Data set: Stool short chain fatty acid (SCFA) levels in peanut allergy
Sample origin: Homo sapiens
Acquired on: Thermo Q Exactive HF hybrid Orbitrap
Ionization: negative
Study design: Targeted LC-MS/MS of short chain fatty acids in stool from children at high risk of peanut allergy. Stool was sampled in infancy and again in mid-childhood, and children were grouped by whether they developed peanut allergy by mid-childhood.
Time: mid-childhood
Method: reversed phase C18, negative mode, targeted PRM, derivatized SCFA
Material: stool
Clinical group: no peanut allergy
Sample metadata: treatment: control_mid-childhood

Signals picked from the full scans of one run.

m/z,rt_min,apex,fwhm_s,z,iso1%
268.9072,6.55,3.8e3,11,-,-
248.8910,6.55,3.8e3,9,-,-
323.9094,6.55,5.6e3,31,-,-
387.1148,6.56,4.1e3,8,-,-
206.0567,6.56,2.0e4,3,-,-
334.0814,6.56,7.1e3,2,-,-
228.9600,6.56,6.4e3,64,-,-
344.1101,6.57,1.4e4,3,-,-
236.0674,6.57,4.7e3,2,-,-
329.1431,6.57,4.0e3,3,-,-
226.9001,6.57,3.8e3,11,-,-
291.1101,6.57,1.1e4,3,-,-
405.1030,6.57,6.0e3,3,-,-
189.9205,6.57,5.4e3,38,-,-
159.9643,6.57,3.8e3,2,-,-
166.0137,6.58,5.5e3,30,-,-
179.0342,6.58,1.0e4,3,-,-
364.1993,6.58,8.5e3,2,-,-
159.8685,6.58,4.4e3,8,-,-
209.8334,6.58,4.3e3,18,-,-
294.9853,6.58,3.8e3,20,-,-
157.8715,6.58,7.8e3,5,-,-
163.0392,6.58,4.7e3,48,-,-
336.0411,6.58,4.5e3,2,-,-
189.8884,6.58,3.7e3,13,-,-
389.8917,6.59,4.1e3,9,-,-
160.9819,6.59,3.8e3,16,-,-
214.1072,6.59,3.9e3,4,-,-
250.0833,6.60,3.6e3,2,-,-
409.1369,6.61,1.2e4,2,-,-
274.9604,6.61,3.8e3,13,-,-
322.8932,6.61,3.7e3,5,-,-
342.8249,6.61,4.4e3,2,-,-
259.0137,6.61,4.3e3,9,-,-
235.9904,6.62,9.7e3,7,-,-
327.9213,6.62,8.1e3,64,-,-
181.0158,6.62,5.8e3,7,-,-
334.9742,6.62,4.8e3,3,-,-
306.0710,6.62,4.2e3,2,-,-
249.0304,6.62,4.1e3,7,-,-
198.1131,6.62,3.8e3,4,-,-
352.0764,6.63,2.1e4,3,1,14
174.9966,6.63,7.7e3,7,-,-
424.1156,6.63,5.2e3,3,-,-
207.9842,6.63,5.1e3,7,-,-
183.9125,6.63,4.3e3,8,-,-
379.9223,6.63,3.8e3,3,-,-
336.9721,6.63,4.5e3,1,-,-
169.8328,6.63,9.5e3,60,-,-
337.1157,6.64,7.5e3,2,-,-
227.0383,6.64,4.1e3,5,-,-
282.1097,6.65,1.5e4,3,-,-
396.1027,6.66,5.7e3,3,-,-
196.9434,6.66,4.0e3,1,-,-
268.0941,6.66,3.8e3,2,-,-
162.9116,6.66,3.7e3,4,-,-
299.1151,6.66,2.5e4,3,1,20
348.0816,6.66,1.1e4,3,-,-
341.9057,6.66,4.6e3,35,-,-
322.8932,6.66,3.9e3,3,-,-
356.9242,6.67,3.7e3,6,-,-
469.9132,6.67,4.5e3,21,-,-
309.9635,6.68,1.3e4,3,-,-
211.0460,6.68,9.3e3,3,-,-
252.0989,6.68,6.1e3,3,-,-
266.1148,6.69,1.0e4,4,-,-
249.0319,6.69,3.7e3,2,-,-
376.9039,6.69,6.9e3,24,-,-
180.8122,6.70,4.6e3,16,-,-
171.8313,6.70,4.3e3,3,-,-
186.8874,6.70,3.9e3,7,-,-
263.8895,6.70,3.7e3,2,-,-
449.2273,6.70,1.2e4,2,-,-
422.2082,6.70,9.9e3,2,-,-
499.2164,6.70,7.6e3,3,-,-
420.8599,6.70,4.8e3,24,-,-
402.1171,6.70,4.7e3,2,-,-
181.0158,6.70,4.6e3,3,-,-
273.1346,6.70,3.7e3,3,-,-
174.9965,6.71,5.7e3,4,-,-
385.2236,6.71,4.7e3,3,-,-
448.2193,6.71,3.7e3,2,-,-
390.8922,6.71,3.7e3,4,-,-
204.9663,6.71,3.9e3,4,-,-
436.8773,6.72,6.8e3,41,-,-
412.0977,6.72,7.8e3,3,-,-
236.9121,6.72,4.1e3,25,-,-
159.8859,6.72,3.8e3,11,-,-
298.1045,6.72,7.2e3,3,-,-
284.9248,6.72,4.3e3,20,-,-
473.1542,6.72,4.0e3,2,-,-
191.9308,6.73,4.1e3,8,-,-
160.9145,6.74,4.6e3,20,-,-
162.9816,6.74,3.7e3,6,-,-
401.9692,6.74,5.2e3,2,-,-
403.9669,6.74,4.7e3,2,-,-
238.0468,6.75,8.4e3,4,-,-
181.9168,6.75,4.5e3,61,-,-
372.0580,6.75,3.7e3,1,-,-
220.0724,6.75,9.3e3,3,-,-
